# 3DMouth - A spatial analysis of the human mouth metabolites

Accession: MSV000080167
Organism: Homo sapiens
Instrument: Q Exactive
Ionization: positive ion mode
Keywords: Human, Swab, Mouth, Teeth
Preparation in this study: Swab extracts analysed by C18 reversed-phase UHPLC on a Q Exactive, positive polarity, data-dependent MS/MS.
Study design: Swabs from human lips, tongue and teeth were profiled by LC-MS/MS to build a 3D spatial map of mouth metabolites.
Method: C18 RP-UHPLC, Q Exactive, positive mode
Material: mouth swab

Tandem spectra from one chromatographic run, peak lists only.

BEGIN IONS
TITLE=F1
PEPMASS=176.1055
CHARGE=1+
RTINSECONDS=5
82.053 79
83.062 8
93.045 11
94.053 23
95.061 33
96.069 5
108.069 27
120.056 13
134.048 7
134.071 55
135.079 95
136.085 8
149.071 9
150.055 9
153.092 5
159.055 6
161.082 16
176.106 100
END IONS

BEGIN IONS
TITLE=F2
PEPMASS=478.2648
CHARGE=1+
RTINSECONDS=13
111.045 4
155.070 59
156.076 10
173.083 21
217.111 14
389.188 13
433.207 100
434.210 31
478.264 67
END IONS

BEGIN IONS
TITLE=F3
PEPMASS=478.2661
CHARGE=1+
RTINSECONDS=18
96.923 14
112.896 86
114.893 30
122.925 24
172.954 6
196.881 22
201.936 6
212.855 14
214.963 36
232.975 5
298.844 6
298.986 8
316.999 12
348.823 10
359.005 100
360.011 6
377.021 13
419.032 12
END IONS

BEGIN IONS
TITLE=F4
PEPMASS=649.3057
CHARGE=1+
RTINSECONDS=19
85.029 4
96.923 4
112.896 100
114.893 47
116.893 8
155.072 27
173.083 7
201.936 6
212.855 8
217.110 10
END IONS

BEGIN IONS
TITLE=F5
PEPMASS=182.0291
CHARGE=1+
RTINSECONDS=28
90.948 7
113.964 100
116.966 14
119.049 8
123.044 15
130.982 21
131.974 56
136.076 35
141.958 16
144.997 15
147.044 7
155.974 4
156.997 8
159.013 94
159.969 25
160.013 11
161.009 4
165.054 16
END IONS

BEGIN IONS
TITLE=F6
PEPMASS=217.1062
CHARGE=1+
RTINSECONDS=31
83.050 10
85.029 3
87.045 3
89.060 6
101.060 8
111.044 32
114.092 4
127.075 3
129.055 14
155.070 58
156.074 6
172.953 5
173.081 43
174.084 4
190.966 3
199.096 5
200.043 3
217.105 100
END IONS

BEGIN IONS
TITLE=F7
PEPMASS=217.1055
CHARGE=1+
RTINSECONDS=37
83.050 6
89.060 4
100.113 3
101.060 6
101.116 2
111.044 24
114.091 2
127.076 2
129.055 11
155.070 47
156.074 5
172.953 3
173.081 36
174.084 4
194.943 5
199.096 3
200.043 4
217.105 100
END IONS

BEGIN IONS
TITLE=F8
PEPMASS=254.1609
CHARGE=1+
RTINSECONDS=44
89.060 4
149.071 9
192.077 100
193.080 11
209.103 58
210.106 7
END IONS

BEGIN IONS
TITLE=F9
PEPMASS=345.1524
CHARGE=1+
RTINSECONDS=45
86.098 2
102.093 6
111.045 2
155.072 11
163.821 2
172.953 2
173.082 6
192.978 1
302.050 2
345.152 100
END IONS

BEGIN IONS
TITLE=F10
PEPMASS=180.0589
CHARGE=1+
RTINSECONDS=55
111.969 13
116.968 3
121.066 3
121.076 5
123.044 2
124.051 8
124.077 2
129.980 6
130.982 10
142.061 4
147.081 2
149.071 18
157.976 3
158.977 8
165.036 5
174.985 9
176.981 5
180.059 100
END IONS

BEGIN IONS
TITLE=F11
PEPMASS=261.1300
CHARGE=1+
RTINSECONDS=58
83.050 11
84.045 19
86.097 62
111.044 17
114.092 52
127.077 7
129.055 9
130.050 12
132.102 44
149.025 7
155.070 100
156.076 9
158.118 19
173.081 28
198.116 12
217.110 6
237.911 5
244.122 9
END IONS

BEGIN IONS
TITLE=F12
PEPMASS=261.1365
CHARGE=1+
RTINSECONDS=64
83.050 13
84.045 30
86.097 84
87.101 7
111.044 21
114.092 43
127.077 8
129.056 8
130.050 16
132.102 68
155.070 100
156.074 14
158.117 17
173.081 33
198.112 13
237.912 8
244.118 14
261.137 63
END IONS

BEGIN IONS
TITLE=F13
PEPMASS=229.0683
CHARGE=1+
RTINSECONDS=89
84.960 88
102.971 9
114.093 8
155.072 11
164.985 10
174.901 16
188.923 9
190.936 10
192.913 83
197.042 100
198.047 14
200.921 14
203.026 10
210.924 70
218.930 16
229.069 60
END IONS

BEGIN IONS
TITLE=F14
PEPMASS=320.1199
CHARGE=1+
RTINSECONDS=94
87.045 100
111.046 56
136.139 50
155.072 68
214.059 76
231.986 52
232.073 70
257.167 53
261.136 51
303.147 56
END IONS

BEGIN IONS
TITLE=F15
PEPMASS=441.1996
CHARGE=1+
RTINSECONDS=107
84.081 1
293.138 2
319.117 18
441.201 100
END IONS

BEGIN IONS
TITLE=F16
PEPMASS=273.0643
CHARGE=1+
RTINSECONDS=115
81.070 3
100.991 5
115.039 3
119.002 22
123.117 12
126.091 6
137.012 10
140.143 5
145.017 7
163.028 100
164.031 5
181.038 29
188.079 4
214.058 8
231.085 4
255.054 6
257.064 5
273.064 88
END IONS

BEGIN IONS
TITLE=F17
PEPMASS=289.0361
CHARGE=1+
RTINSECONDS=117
111.044 9
114.092 16
116.963 18
129.055 7
132.960 4
134.974 17
155.071 5
158.117 32
160.992 9
173.083 5
173.997 6
176.984 9
179.000 100
180.002 7
181.003 4
271.026 25
272.029 5
289.036 68
END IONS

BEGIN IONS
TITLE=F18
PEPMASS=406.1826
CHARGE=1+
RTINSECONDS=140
129.093 2
155.072 23
163.029 4
173.081 10
217.109 5
251.080 17
261.135 1
273.069 7
284.104 2
319.116 50
320.124 7
361.117 9
389.180 25
390.191 7
406.184 100
END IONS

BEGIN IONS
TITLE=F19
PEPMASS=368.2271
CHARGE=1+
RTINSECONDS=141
89.061 4
103.076 5
111.045 7
120.082 4
129.056 4
133.087 3
151.089 16
155.072 22
173.081 29
199.098 4
217.107 100
218.114 12
239.089 95
240.095 6
258.969 4
261.137 14
323.173 4
351.085 3
END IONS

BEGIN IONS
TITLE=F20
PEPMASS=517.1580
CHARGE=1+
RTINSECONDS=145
273.064 4
301.059 100
302.062 15
319.070 37
320.073 5
END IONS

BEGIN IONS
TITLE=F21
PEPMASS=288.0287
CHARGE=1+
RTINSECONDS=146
81.070 6
102.092 8
114.092 7
123.117 11
143.094 6
158.118 16
159.067 11
163.028 10
173.997 16
179.000 7
181.062 100
187.977 7
188.012 7
192.008 8
202.107 12
203.000 6
258.018 6
288.029 43
END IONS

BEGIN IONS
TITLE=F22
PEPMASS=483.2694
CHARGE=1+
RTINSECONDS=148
83.086 21
149.071 13
167.081 100
168.085 9
249.159 12
END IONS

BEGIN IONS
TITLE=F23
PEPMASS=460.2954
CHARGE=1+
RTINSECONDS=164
89.061 7
101.060 7
102.092 11
103.076 58
104.080 5
123.092 100
133.088 4
135.049 6
147.049 7
147.101 15
149.071 29
166.099 5
179.073 8
191.073 8
192.080 5
271.155 16
297.135 7
314.161 12
END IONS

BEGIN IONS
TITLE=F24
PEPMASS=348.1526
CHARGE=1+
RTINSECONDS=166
114.091 1
123.092 1
157.084 2
175.045 6
188.079 22
189.083 2
214.059 3
232.069 44
233.072 5
331.126 3
348.153 100
END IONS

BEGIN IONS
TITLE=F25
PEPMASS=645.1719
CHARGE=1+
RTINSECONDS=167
119.002 7
137.012 4
145.017 6
163.028 63
181.038 19
191.023 100
192.026 6
209.033 18
365.065 94
366.068 17
383.076 19
384.079 3
END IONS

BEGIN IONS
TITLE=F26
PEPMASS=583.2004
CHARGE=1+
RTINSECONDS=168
303.095 100
304.098 18
END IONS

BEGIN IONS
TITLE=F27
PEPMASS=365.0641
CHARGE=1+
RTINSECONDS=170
84.960 8
100.991 6
119.002 18
137.012 9
145.017 8
163.028 98
164.031 5
181.038 32
191.023 100
192.026 6
209.033 23
365.065 31
END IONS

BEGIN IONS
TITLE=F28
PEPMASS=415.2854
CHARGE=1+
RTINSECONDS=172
75.101 7
89.060 29
100.076 51
103.076 63
123.092 90
124.095 8
133.086 17
147.101 24
149.071 46
167.082 7
222.160 16
248.139 31
253.144 8
297.134 100
298.137 19
315.146 10
370.224 94
371.227 31
END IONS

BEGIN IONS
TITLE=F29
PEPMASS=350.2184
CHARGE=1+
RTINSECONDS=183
83.050 12
89.060 9
99.045 4
101.060 5
111.044 22
112.048 4
127.076 7
129.055 11
137.060 4
155.070 100
156.074 34
157.075 4
173.081 48
174.084 15
217.107 22
218.110 9
261.133 10
262.137 6
END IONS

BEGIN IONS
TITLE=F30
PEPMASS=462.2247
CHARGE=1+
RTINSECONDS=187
106.065 4
108.070 4
123.092 100
124.095 8
149.071 28
166.097 6
192.079 4
271.155 13
297.134 7
314.160 7
END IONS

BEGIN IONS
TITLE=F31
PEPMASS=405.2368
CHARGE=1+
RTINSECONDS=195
83.050 3
111.044 11
129.055 5
155.070 47
173.081 74
199.096 2
217.107 24
261.133 11
345.154 3
361.183 3
362.186 12
363.188 8
389.180 25
405.236 100
END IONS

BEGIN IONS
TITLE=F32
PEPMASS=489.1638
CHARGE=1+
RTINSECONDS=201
89.060 4
103.076 6
145.017 4
163.028 27
181.038 8
207.054 4
251.080 100
252.083 10
255.054 7
273.064 37
274.068 5
291.075 11
317.091 5
361.117 34
362.120 6
489.165 87
END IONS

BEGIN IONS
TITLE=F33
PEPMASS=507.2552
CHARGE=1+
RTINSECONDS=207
123.092 1
507.256 100
END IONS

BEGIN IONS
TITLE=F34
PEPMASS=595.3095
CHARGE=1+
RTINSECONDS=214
123.092 1
595.309 100
END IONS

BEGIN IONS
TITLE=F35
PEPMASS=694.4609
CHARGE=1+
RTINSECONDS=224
89.060 10
103.076 100
104.079 6
117.091 3
133.086 7
147.102 48
148.105 3
219.076 9
END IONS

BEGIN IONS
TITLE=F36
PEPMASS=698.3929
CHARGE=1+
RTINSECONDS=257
83.050 8
89.060 21
111.044 17
127.075 5
133.086 10
137.060 7
155.070 100
156.074 18
173.081 33
174.084 6
217.107 26
218.110 6
261.133 11
389.180 10
433.207 8
477.232 6
653.337 6
698.394 14
END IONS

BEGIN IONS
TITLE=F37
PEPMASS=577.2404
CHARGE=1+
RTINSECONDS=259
89.060 39
103.076 44
107.072 13
123.092 47
133.086 24
147.101 16
149.071 100
150.074 10
167.082 9
177.112 6
193.097 23
219.076 26
255.133 20
281.118 9
297.134 23
323.114 15
367.140 6
403.197 9
END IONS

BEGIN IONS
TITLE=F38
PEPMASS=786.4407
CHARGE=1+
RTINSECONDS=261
83.050 7
89.060 28
111.044 18
127.076 4
133.086 14
137.060 7
155.070 100
156.074 13
173.081 37
174.084 5
199.096 6
217.107 28
218.110 5
261.133 14
389.180 10
433.207 8
477.233 6
786.447 10
END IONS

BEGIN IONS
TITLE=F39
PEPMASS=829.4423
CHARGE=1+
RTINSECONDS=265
83.050 6
87.045 5
89.060 32
111.044 17
127.075 5
129.055 5
133.086 17
137.060 9
155.070 100
156.073 8
173.081 39
199.096 7
217.107 29
261.133 16
305.159 5
389.180 12
433.206 9
477.233 7
END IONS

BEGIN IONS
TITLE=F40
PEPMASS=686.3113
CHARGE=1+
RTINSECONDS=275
111.044 17
155.070 100
156.074 10
173.081 41
217.107 49
219.076 72
220.080 10
237.087 8
261.133 20
263.102 6
281.113 11
325.139 7
389.180 25
433.207 15
435.174 8
477.232 10
669.286 25
670.289 12
END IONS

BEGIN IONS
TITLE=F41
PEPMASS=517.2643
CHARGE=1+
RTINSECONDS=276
83.050 8
89.060 30
102.092 7
103.076 22
111.044 34
113.060 8
121.101 11
129.055 8
133.086 14
149.096 44
155.070 100
156.074 9
173.081 35
177.091 10
217.107 27
239.127 12
289.037 10
517.266 26
END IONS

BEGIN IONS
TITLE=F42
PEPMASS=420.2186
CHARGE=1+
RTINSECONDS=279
83.050 16
101.060 17
111.044 52
112.048 21
129.055 31
130.058 14
147.065 9
155.070 100
156.074 62
157.075 43
173.081 72
174.084 49
175.086 43
217.107 33
218.110 33
219.112 38
347.159 26
420.220 20
END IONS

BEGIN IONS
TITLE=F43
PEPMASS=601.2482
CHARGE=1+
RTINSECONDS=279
111.044 17
149.071 38
155.070 100
156.073 9
173.081 32
175.050 8
175.086 15
193.097 65
194.101 8
217.107 26
219.076 96
220.080 13
259.107 14
261.133 21
321.144 19
365.171 14
435.176 17
601.249 9
END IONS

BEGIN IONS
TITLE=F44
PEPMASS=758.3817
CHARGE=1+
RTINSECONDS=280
89.060 16
111.044 18
129.055 6
133.088 7
155.070 100
156.076 8
173.081 37
200.237 17
217.107 45
218.110 6
219.076 34
261.133 15
281.113 7
389.180 9
433.207 24
434.210 7
477.233 8
713.312 12
END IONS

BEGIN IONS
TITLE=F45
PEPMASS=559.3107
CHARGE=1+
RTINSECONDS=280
83.086 7
123.092 15
149.071 19
167.081 100
168.085 9
297.134 3
315.145 5
359.134 40
360.137 9
441.213 8
END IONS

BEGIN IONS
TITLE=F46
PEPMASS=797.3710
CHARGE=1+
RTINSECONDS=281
83.050 7
111.044 19
149.071 8
155.070 100
156.074 13
173.081 28
193.097 16
213.102 6
217.107 24
231.113 10
241.097 6
259.107 41
260.111 7
303.134 12
365.171 7
433.206 8
475.206 7
797.370 16
END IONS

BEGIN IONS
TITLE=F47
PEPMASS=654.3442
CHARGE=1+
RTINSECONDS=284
83.050 6
89.060 15
111.044 26
129.055 14
133.086 8
155.070 100
156.074 9
161.081 7
173.081 55
174.084 6
187.096 54
188.100 6
217.107 32
261.133 16
389.180 18
403.196 11
433.206 10
637.343 7
END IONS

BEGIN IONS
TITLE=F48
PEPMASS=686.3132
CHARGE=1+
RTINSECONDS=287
111.044 18
155.070 100
156.073 9
173.081 43
217.107 46
219.076 73
220.079 9
237.087 7
261.133 24
281.113 12
325.139 8
389.180 25
390.184 6
433.206 12
435.175 12
477.232 7
669.286 21
670.289 9
END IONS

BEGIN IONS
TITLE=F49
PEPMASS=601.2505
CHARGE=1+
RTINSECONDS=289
89.060 11
111.044 18
149.071 39
155.070 100
156.074 9
173.081 37
175.086 15
193.097 61
217.107 31
219.076 97
220.080 13
259.107 17
261.133 25
321.144 19
365.171 13
367.139 12
435.176 17
601.253 9
END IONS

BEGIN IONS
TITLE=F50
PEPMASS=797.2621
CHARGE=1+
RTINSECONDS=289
155.070 9
163.028 9
217.107 4
251.080 83
252.083 8
255.053 4
273.064 21
291.075 5
317.090 6
361.117 100
362.120 18
471.153 25
472.157 6
577.217 5
END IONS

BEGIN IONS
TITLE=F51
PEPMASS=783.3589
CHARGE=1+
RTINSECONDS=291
83.050 10
101.061 9
111.044 46
129.055 21
149.071 18
155.070 100
173.081 56
185.081 22
193.097 10
217.107 41
229.107 12
259.107 28
365.169 9
401.180 22
433.207 11
617.280 29
618.281 9
783.352 13
END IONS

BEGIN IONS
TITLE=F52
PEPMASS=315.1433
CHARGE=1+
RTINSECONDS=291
83.050 9
99.044 31
101.060 7
111.044 7
113.060 4
127.075 8
155.070 100
156.076 8
271.117 3
280.268 7
315.144 16
END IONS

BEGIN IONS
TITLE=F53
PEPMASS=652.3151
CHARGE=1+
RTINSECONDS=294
83.050 8
111.044 19
112.048 6
127.075 5
129.055 4
155.070 100
156.073 47
157.075 20
173.081 23
174.084 11
175.086 6
217.107 26
218.110 16
219.112 10
391.186 3
607.285 5
652.314 10
END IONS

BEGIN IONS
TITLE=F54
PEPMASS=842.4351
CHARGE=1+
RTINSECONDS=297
83.050 6
89.060 10
111.044 16
127.075 4
129.055 5
133.086 4
137.060 5
155.070 100
156.073 9
173.081 36
174.084 3
199.096 5
217.107 28
261.133 8
389.180 6
433.206 6
825.410 6
826.414 4
END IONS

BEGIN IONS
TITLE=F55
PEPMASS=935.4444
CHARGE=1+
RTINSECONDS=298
155.070 2
156.075 1
173.083 1
217.110 1
935.445 100
END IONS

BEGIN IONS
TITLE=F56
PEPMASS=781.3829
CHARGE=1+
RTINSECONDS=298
83.050 7
89.060 7
111.044 16
127.075 5
129.055 6
133.086 3
137.060 4
155.070 100
156.073 9
173.081 33
199.096 4
217.107 29
261.133 7
389.180 6
433.206 6
END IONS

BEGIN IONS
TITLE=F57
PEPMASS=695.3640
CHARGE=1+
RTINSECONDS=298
83.050 6
111.044 17
127.075 4
129.055 4
155.070 100
156.074 18
173.081 26
174.084 5
199.096 3
217.107 30
218.110 6
261.133 4
389.180 4
433.206 4
605.279 3
649.306 31
650.309 10
END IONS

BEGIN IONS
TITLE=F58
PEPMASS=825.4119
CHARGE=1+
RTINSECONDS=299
83.050 8
89.060 11
101.060 3
111.044 17
127.075 5
129.055 5
133.086 4
137.060 5
155.070 100
156.073 9
173.081 35
174.084 3
199.096 4
217.107 30
261.133 9
389.180 7
433.206 7
END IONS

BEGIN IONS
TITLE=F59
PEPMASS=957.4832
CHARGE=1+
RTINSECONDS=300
83.050 7
89.060 17
109.065 3
111.044 16
127.075 5
129.055 6
133.086 8
137.060 7
155.070 100
156.073 8
173.081 35
181.086 3
199.096 5
217.107 29
261.133 11
389.180 7
433.206 7
END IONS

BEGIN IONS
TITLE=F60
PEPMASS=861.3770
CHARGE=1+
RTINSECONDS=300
107.072 8
111.044 22
149.071 39
155.070 100
156.073 9
173.081 29
175.050 8
175.086 10
193.097 33
213.102 11
217.107 41
219.076 46
241.096 8
259.107 36
261.133 9
323.113 11
365.170 29
433.206 20
END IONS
